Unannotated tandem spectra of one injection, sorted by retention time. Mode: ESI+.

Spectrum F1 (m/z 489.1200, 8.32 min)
strong (>30%): 148.9975 341.3063
medium (5-30%): 52.9288 185.1120 274.3047 275.6922 284.9410

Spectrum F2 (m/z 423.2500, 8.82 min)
strong (>30%): 116.9721 116.9846 145.0159 158.9953 173.0108 174.9899 177.0054 189.0056 203.0213 341.1992 359.2089 377.2220
medium (5-30%): 131.0002 140.0001 143.0004 157.0157 167.0368 170.9953 181.0523 185.0106 187.0269 191.0213 195.0675 199.0271 201.0414 217.0377 223.0998 227.0576

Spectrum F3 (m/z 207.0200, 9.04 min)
strong (>30%): 115.9642
medium (5-30%): 133.9748 165.1137 165.9915 184.0016
weak (<5%): 116.9720 156.9913

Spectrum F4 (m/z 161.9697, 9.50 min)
strong (>30%): 57.0482 72.9698 79.0895 105.0336 121.0761 122.0841

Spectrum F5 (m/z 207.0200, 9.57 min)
strong (>30%): 115.9641
medium (5-30%): 133.9747 165.9913 184.0018
weak (<5%): 116.9721 156.9908 165.1134

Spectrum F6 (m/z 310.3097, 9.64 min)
strong (>30%): 246.9773 310.3091
medium (5-30%): 142.9549 264.9875
weak (<5%): 53.8946 67.0058 74.9841 148.0906 160.9651 243.2953

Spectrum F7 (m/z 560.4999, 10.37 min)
strong (>30%): 560.5062
medium (5-30%): 293.7267 315.9445 320.8597 371.3235 388.3705

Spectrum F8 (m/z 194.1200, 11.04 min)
strong (>30%): 135.0439 194.1171
medium (5-30%): 58.0657 88.9603
weak (<5%): 159.8138

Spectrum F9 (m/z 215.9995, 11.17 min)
strong (>30%): 87.9772 173.9883
medium (5-30%): 57.4976 101.4145 169.2625
weak (<5%): 58.6054 84.4725 192.6118

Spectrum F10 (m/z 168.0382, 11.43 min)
strong (>30%): 117.9597 118.9676
medium (5-30%): 86.9413 125.0822 135.9706
weak (<5%): 59.0609 59.9309 64.0434 76.9335 82.0263 100.9569 104.9518 126.0668 126.0771 127.9679 150.9573

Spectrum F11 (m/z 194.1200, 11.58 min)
strong (>30%): 135.0445 194.1176
medium (5-30%): 58.0657 87.9771 92.0761 152.0434

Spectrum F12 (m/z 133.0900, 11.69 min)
strong (>30%): 64.9277 89.0021 89.0598 98.0072 123.9645
medium (5-30%): 90.0008 105.9537 117.9596 118.9672
weak (<5%): 59.9307 62.9294 99.0059

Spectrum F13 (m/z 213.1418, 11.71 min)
strong (>30%): 145.0430 213.1417
medium (5-30%): 129.0479 131.0267 195.1315 197.1099
weak (<5%): 53.9313 59.0824 125.9941 202.1476

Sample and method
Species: Mus musculus
Instrument: Q Exactive
Preparation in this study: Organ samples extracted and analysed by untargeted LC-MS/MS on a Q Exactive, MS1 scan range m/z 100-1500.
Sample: sex: female
Study: ABX 3D Mouse Plates 22-28
